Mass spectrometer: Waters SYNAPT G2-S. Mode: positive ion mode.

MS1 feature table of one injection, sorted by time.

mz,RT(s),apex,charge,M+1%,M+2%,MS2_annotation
114.067,42,1.1e5,-,-,-,
160.097,42,1.1e5,-,-,-,C7H14NO3+
118.087,42,6.6e4,-,-,-,
140.069,42,1.0e4,-,-,-,
241.129,42,2.6e3,-,-,-,
171.096,42,2.1e3,-,-,-,
110.072,42,1.8e3,-,-,-,
144.103,46,4.2e6,-,-,-,
132.077,46,4.0e4,-,-,-,
166.085,46,2.2e4,-,-,-,
141.066,46,2.1e4,-,-,-,
182.058,46,1.5e4,-,-,-,
164.921,46,6.6e3,-,-,-,
130.087,46,5.5e3,-,-,-,
203.053,46,3.7e3,-,-,-,
309.178,46,3.5e3,-,-,-,
300.844,46,2.8e3,-,-,-,
154.060,46,2.1e3,-,-,-,
153.066,51,1.2e5,-,-,-,
142.087,51,1.1e5,-,-,-,
182.080,51,2.0e4,-,-,-,
217.155,51,1.3e4,-,-,-,
144.066,51,1.2e4,-,-,-,
130.050,51,1.0e4,-,-,-,
100.076,51,9.4e3,-,-,-,
116.071,51,8.8e3,-,-,-,
128.071,51,7.4e3,-,-,-,
125.071,51,5.3e3,-,-,-,
123.056,51,5.0e3,-,-,-,
169.061,51,4.6e3,-,-,-,
110.060,51,3.9e3,-,-,-,
220.120,51,3.7e3,-,-,-,
195.076,51,3.5e3,-,-,-,
156.078,51,3.0e3,-,-,-,
170.081,51,2.8e3,-,-,-,
158.129,51,2.6e3,-,-,-,
112.051,51,2.6e3,-,-,-,
172.097,51,2.5e3,-,-,-,
187.108,51,2.1e3,-,-,-,
204.087,51,2.0e3,-,-,-,
191.046,51,1.8e3,-,-,-,
200.129,51,1.7e3,-,-,-,
159.077,51,1.6e3,-,-,-,
167.057,54,2.7e4,-,-,-,
211.071,54,8.4e3,-,-,-,
152.033,54,4.5e3,-,-,-,
142.939,54,3.0e3,-,-,-,
226.119,54,1.6e3,-,-,-,
215.017,59,1.5e5,1,5,1,
393.983,59,2.4e4,-,-,-,
236.998,59,1.6e4,-,-,-,
423.009,59,1.1e4,-,-,-,
437.972,59,5.1e3,-,-,-,
415.964,59,4.9e3,-,-,-,
110.036,59,4.7e3,-,-,-,
132.988,59,2.9e3,-,-,-,
252.972,59,2.9e3,-,-,-,
444.991,59,1.5e3,-,-,-,
201.956,62,1.2e4,1,7,-,
340.103,62,5.4e3,1,19,-,
404.998,62,2.7e3,-,-,-,
146.082,66,9.1e3,-,-,-,
230.012,66,4.3e3,-,-,-,
215.140,66,3.9e3,-,-,-,
367.150,70,1.6e4,1,21,3,
344.059,70,1.3e4,1,9,-,
160.109,70,1.2e4,-,-,-,
136.076,70,9.0e3,-,-,-,C8H10NO+
165.055,70,5.7e3,-,-,-,
204.135,70,5.3e3,-,-,-,
119.050,70,5.0e3,-,-,-,
182.081,70,4.5e3,-,-,-,
235.119,70,2.9e3,-,-,-,
247.108,70,1.7e3,-,-,-,
199.021,70,1.7e3,-,-,-,
143.035,70,1.6e3,-,-,-,
273.976,70,1.5e3,-,-,-,
241.155,74,2.7e4,-,-,-,
231.084,74,1.5e4,-,-,-,
262.038,74,1.3e4,-,-,-,
216.033,74,1.2e4,-,-,-,
139.003,74,1.1e4,-,-,-,
284.020,74,8.3e3,-,-,-,
204.064,74,4.1e3,-,-,-,
306.002,74,4.0e3,-,-,-,
157.013,74,2.7e3,-,-,-,
119.017,74,2.2e3,-,-,-,
169.097,74,1.8e3,-,-,-,
247.129,79,5.8e3,1,11,-,
136.062,79,2.9e3,-,-,-,
154.050,82,2.4e3,-,-,-,
367.063,82,2.0e3,-,-,-,
136.932,82,1.7e3,-,-,-,
153.066,87,7.8e4,1,7,-,
174.124,87,4.5e4,1,7,-,
326.087,87,3.6e4,1,16,-,C14H16NO8+
136.040,87,6.7e3,-,-,-,
150.056,87,6.5e3,-,-,-,C8H8NO2+
348.069,87,5.8e3,-,-,-,
330.060,87,2.4e3,-,-,-,
110.061,87,1.9e3,-,-,-,
175.048,87,1.6e3,-,-,-,
172.038,87,1.6e3,-,-,-,
196.097,87,1.6e3,-,-,-,
173.079,90,2.0e4,1,7,-,
144.066,90,8.9e3,-,-,-,
186.056,90,7.0e3,-,-,-,
187.058,90,2.3e3,-,-,-,
137.046,90,2.0e3,-,-,-,
122.059,90,1.8e3,-,-,-,
276.144,94,1.5e4,1,15,-,
182.068,94,1.2e4,-,-,-,
239.100,94,6.9e3,-,-,-,
257.113,94,5.8e3,-,-,-,
343.064,94,5.7e3,-,-,-,
166.050,94,3.9e3,-,-,-,
184.060,94,3.0e3,-,-,-,
148.039,94,1.9e3,-,-,-,
149.023,94,1.8e3,-,-,-,
112.076,94,1.6e3,-,-,-,
218.139,98,3.0e4,-,-,-,
260.149,98,2.0e4,-,-,-,
203.082,98,1.3e4,-,-,-,
139.051,98,6.0e3,-,-,-,
157.076,98,3.7e3,-,-,-,
159.065,98,3.6e3,-,-,-,
158.061,98,2.8e3,-,-,-,
322.039,98,1.9e3,-,-,-,
408.119,98,1.7e3,-,-,-,
155.082,98,1.6e3,-,-,-,
124.051,102,5.5e3,-,-,-,
227.125,102,4.7e3,-,-,-,
155.057,102,4.5e3,-,-,-,
252.073,102,3.4e3,-,-,-,
242.046,102,2.9e3,-,-,-,
384.115,102,2.4e3,-,-,-,
167.057,107,1.1e5,1,7,1,
262.165,107,5.7e4,-,-,-,
180.088,107,4.7e4,-,-,-,
120.081,107,3.5e4,1,10,-,C8H10N+
152.033,107,7.2e3,-,-,-,
226.119,107,6.6e3,-,-,-,
125.024,107,6.4e3,-,-,-,
245.099,107,6.0e3,-,-,-,
154.050,107,5.9e3,-,-,-,
103.055,107,5.5e3,-,-,-,
334.112,107,4.8e3,-,-,-,
169.098,107,4.1e3,-,-,-,
148.040,107,3.3e3,-,-,-,
187.108,107,1.9e3,-,-,-,
367.150,110,1.5e5,-,-,-,C17H23N2O7+
230.012,110,1.3e4,-,-,-,
150.056,110,1.1e4,-,-,-,
118.087,110,7.8e3,-,-,-,
151.062,110,6.5e3,-,-,-,
230.081,110,6.1e3,-,-,-,
211.108,110,6.0e3,-,-,-,
132.066,110,5.5e3,-,-,-,
165.066,110,5.3e3,-,-,-,
230.139,110,4.1e3,-,-,-,
256.117,110,3.4e3,-,-,-,
183.065,110,2.0e3,-,-,-,
182.045,110,1.6e3,-,-,-,
181.073,115,2.3e5,-,-,-,C7H9N4O2+
290.160,115,1.5e5,1,13,-,
303.095,115,1.9e4,-,-,-,
346.222,115,1.7e4,-,-,-,
200.072,115,1.5e4,1,24,-,
217.105,115,1.5e4,-,-,-,
227.103,115,1.4e4,-,-,-,
221.092,115,1.1e4,-,-,-,
223.096,115,1.1e4,-,-,-,
401.141,115,1.1e4,-,-,-,
175.087,115,8.7e3,-,-,-,
184.097,115,7.5e3,-,-,-,
240.123,115,6.2e3,-,-,-,
116.071,115,6.1e3,-,-,-,
165.055,115,4.1e3,-,-,-,
194.118,115,4.1e3,-,-,-,
123.045,115,3.4e3,-,-,-,
209.093,115,3.4e3,-,-,-,
267.134,115,3.4e3,-,-,-,
311.073,115,3.2e3,-,-,-,
192.103,115,2.6e3,-,-,-,
125.072,115,2.2e3,-,-,-,
264.086,115,2.1e3,-,-,-,
205.048,115,2.0e3,-,-,-,
164.108,115,1.9e3,-,-,-,
253.068,115,1.7e3,-,-,-,
178.087,115,1.6e3,-,-,-,
126.092,118,5.7e4,-,-,-,
121.029,118,3.8e4,-,-,-,
327.068,118,3.6e4,-,-,-,
206.045,118,2.0e4,-,-,-,
148.113,118,1.7e4,-,-,-,
164.071,118,1.2e4,-,-,-,
129.055,118,1.1e4,-,-,-,
136.061,118,7.7e3,-,-,-,
274.165,118,7.2e3,-,-,-,
209.128,118,3.9e3,-,-,-,
171.064,118,3.6e3,-,-,-,
213.124,118,3.1e3,-,-,-,
274.092,118,3.1e3,-,-,-,
255.084,118,2.6e3,-,-,-,
204.086,118,2.3e3,-,-,-,
155.070,118,2.0e3,-,-,-,
208.097,118,1.9e3,-,-,-,
188.071,122,2.5e5,-,-,-,
146.061,122,1.1e5,-,-,-,
247.129,122,4.9e4,-,-,-,
132.045,122,4.4e4,-,-,-,
144.081,122,3.4e4,-,-,-,
118.066,122,3.1e4,-,-,-,
205.098,122,2.8e4,-,-,-,
201.124,122,2.7e4,-,-,-,
399.126,122,1.9e4,1,19,-,
314.160,122,1.4e4,-,-,-,
283.129,122,1.3e4,-,-,-,
277.116,122,1.1e4,-,-,-,
274.119,122,1.1e4,-,-,-,
344.206,122,1.1e4,-,-,-,
130.050,122,7.6e3,-,-,-,
132.080,122,6.3e3,-,-,-,
255.134,122,5.9e3,-,-,-,
229.118,122,5.3e3,-,-,-,
196.096,122,4.8e3,-,-,-,
134.061,122,4.5e3,-,-,-,
269.112,122,3.9e3,-,-,-,
387.162,122,3.1e3,-,-,-,
160.076,122,2.6e3,-,-,-,
167.069,122,2.5e3,-,-,-,
259.113,122,2.4e3,-,-,-,
229.070,122,2.2e3,-,-,-,
225.074,122,2.1e3,-,-,-,
145.065,122,2.0e3,-,-,-,
128.071,122,2.0e3,-,-,-,
110.071,122,1.5e3,-,-,-,
211.058,127,1.7e5,-,-,-,
162.055,127,7.2e4,-,-,-,
144.045,127,5.1e4,-,-,-,
163.039,127,4.7e4,-,-,-,
385.147,127,2.6e4,1,18,-,
151.039,127,2.4e4,-,-,-,
316.175,127,1.1e4,-,-,-,
147.045,127,6.2e3,-,-,-,
180.101,127,5.8e3,-,-,-,
253.116,127,5.5e3,-,-,-,
258.077,127,5.2e3,-,-,-,
252.085,127,4.9e3,-,-,-,
251.139,127,4.7e3,-,-,-,
183.114,127,4.3e3,-,-,-,
181.048,127,4.1e3,-,-,-,
325.126,127,3.5e3,-,-,-,
238.107,127,3.4e3,-,-,-,
204.066,127,3.3e3,-,-,-,
237.074,127,3.2e3,-,-,-,
241.105,127,3.2e3,-,-,-,
261.124,127,2.5e3,-,-,-,
236.092,127,2.4e3,-,-,-,
441.173,127,2.3e3,-,-,-,
176.071,127,2.2e3,-,-,-,
169.134,127,2.1e3,-,-,-,
403.156,127,1.9e3,-,-,-,
190.087,127,1.8e3,-,-,-,
210.114,127,1.7e3,-,-,-,
222.079,127,1.6e3,-,-,-,
295.129,130,1.2e5,-,-,-,
317.120,130,4.8e4,-,-,-,
166.087,130,2.3e4,-,-,-,
153.055,130,2.1e4,-,-,-,
214.087,130,1.3e4,-,-,-,
180.065,130,1.2e4,-,-,-,
125.060,130,9.7e3,-,-,-,
215.089,130,5.9e3,-,-,-,
195.065,130,5.5e3,-,-,-,
327.141,130,4.8e3,-,-,-,
285.131,130,4.2e3,-,-,-,
278.102,130,3.9e3,-,-,-,
194.081,130,3.6e3,-,-,-,
154.086,130,3.4e3,-,-,-,
107.050,130,3.0e3,-,-,-,
133.087,130,2.8e3,-,-,-,
425.141,130,2.8e3,-,-,-,
243.121,130,2.5e3,-,-,-,
119.050,130,2.4e3,-,-,-,
150.090,130,2.3e3,-,-,-,
193.049,130,2.3e3,-,-,-,
151.076,130,2.1e3,-,-,-,
276.084,130,1.9e3,-,-,-,
177.055,135,2.4e4,1,12,-,C10H9O3+
197.129,135,1.2e4,-,-,-,
192.066,135,1.2e4,-,-,-,
149.060,135,6.9e3,-,-,-,
289.126,135,5.0e3,-,-,-,
254.101,135,4.3e3,-,-,-,
257.100,135,3.7e3,-,-,-,
122.028,135,3.7e3,-,-,-,
311.146,135,2.3e3,-,-,-,
105.070,135,1.7e3,-,-,-,
117.070,135,1.6e3,-,-,-,
395.095,139,1.6e5,1,16,-,
137.060,139,2.8e4,-,-,-,
179.071,139,2.1e4,-,-,-,
340.176,139,1.2e4,-,-,-,
427.194,139,1.1e4,-,-,-,
379.099,139,9.8e3,-,-,-,
133.102,139,6.5e3,-,-,-,
342.191,139,6.3e3,-,-,-,
276.127,139,5.2e3,-,-,-,
381.115,139,4.5e3,-,-,-,
163.076,139,3.9e3,-,-,-,
119.086,139,3.7e3,-,-,-,
181.086,139,3.3e3,-,-,-,
429.172,139,2.4e3,-,-,-,
135.081,139,2.3e3,-,-,-,
384.136,139,1.7e3,-,-,-,
130.051,144,1.6e6,1,4,-,
248.092,144,2.8e5,-,-,-,
136.076,144,2.3e5,-,-,-,
129.067,144,2.0e5,-,-,-,
247.108,144,1.7e5,-,-,-,
147.077,144,1.1e5,-,-,-,
220.097,144,3.7e4,-,-,-,
267.122,144,1.4e4,-,-,-,
300.180,144,8.6e3,-,-,-,
453.209,144,7.8e3,-,-,-,
145.029,144,3.2e3,-,-,-,
259.076,144,2.8e3,-,-,-,
265.143,144,1.7e3,-,-,-,
265.116,147,3.2e5,-,-,-,C13H16N2O4 [M+H]+
118.066,147,7.4e4,-,-,-,
202.048,147,5.8e4,-,-,-,
243.134,147,1.5e4,-,-,-,
283.116,147,1.4e4,-,-,-,
123.045,147,7.7e3,-,-,-,
218.014,147,6.4e3,-,-,-,
467.188,147,6.1e3,-,-,-,
309.083,147,5.1e3,-,-,-,
425.177,147,5.1e3,-,-,-,
353.085,147,4.1e3,-,-,-,
246.075,147,3.5e3,-,-,-,
332.076,147,2.7e3,-,-,-,
199.097,147,2.5e3,-,-,-,
156.102,147,2.1e3,-,-,-,
113.987,147,1.8e3,-,-,-,
177.055,151,2.2e4,-,-,-,
274.069,151,7.9e3,-,-,-,
326.196,151,5.1e3,-,-,-,
174.054,151,5.1e3,-,-,-,
397.110,151,4.7e3,-,-,-,
221.079,151,3.7e3,-,-,-,
229.105,151,3.1e3,-,-,-,
209.116,151,3.1e3,-,-,-,
179.107,151,2.7e3,-,-,-,
309.130,151,2.5e3,-,-,-,
249.074,151,2.3e3,-,-,-,
191.003,151,2.3e3,-,-,-,
391.101,151,2.2e3,-,-,-,
365.120,151,1.8e3,-,-,-,
165.092,151,1.8e3,-,-,-,
311.183,151,1.6e3,-,-,-,
294.169,156,9.1e3,-,-,-,
350.087,156,6.1e3,-,-,-,
316.212,156,3.8e3,-,-,-,
233.084,156,3.7e3,-,-,-,
269.136,156,3.4e3,-,-,-,
304.116,156,2.5e3,-,-,-,
209.079,156,1.8e3,-,-,-,
203.070,156,1.6e3,-,-,-,
133.065,156,1.5e3,-,-,-,
225.110,159,3.8e4,-,-,-,
302.196,159,3.3e4,1,17,-,
146.061,159,1.7e4,-,-,-,
239.089,159,8.7e3,-,-,-,
367.136,159,6.3e3,-,-,-,
135.117,159,4.1e3,-,-,-,
149.097,159,2.7e3,-,-,-,
249.111,159,2.2e3,-,-,-,
191.107,159,2.1e3,-,-,-,
247.093,159,1.7e3,-,-,-,
369.152,164,1.2e5,-,-,-,
211.144,164,1.1e4,-,-,-,
129.067,164,7.1e3,-,-,-,
147.045,164,7.0e3,-,-,-,
193.121,164,5.3e3,-,-,-,
135.044,164,3.2e3,-,-,-,
351.093,164,3.0e3,-,-,-,
107.086,164,2.5e3,-,-,-,
172.977,164,2.0e3,-,-,-,
471.219,164,1.9e3,-,-,-,
130.050,167,1.9e4,-,-,-,
328.212,167,1.3e4,1,19,-,
266.102,167,8.4e3,-,-,-,
241.104,167,3.3e3,-,-,-,
387.126,167,2.5e3,-,-,-,
374.085,172,4.7e4,-,-,-,
130.066,172,4.3e4,-,-,-,
232.986,172,4.1e4,-,-,-,
235.170,172,2.9e4,-,-,-,
176.071,172,1.8e4,-,-,-,C10H10NO2+
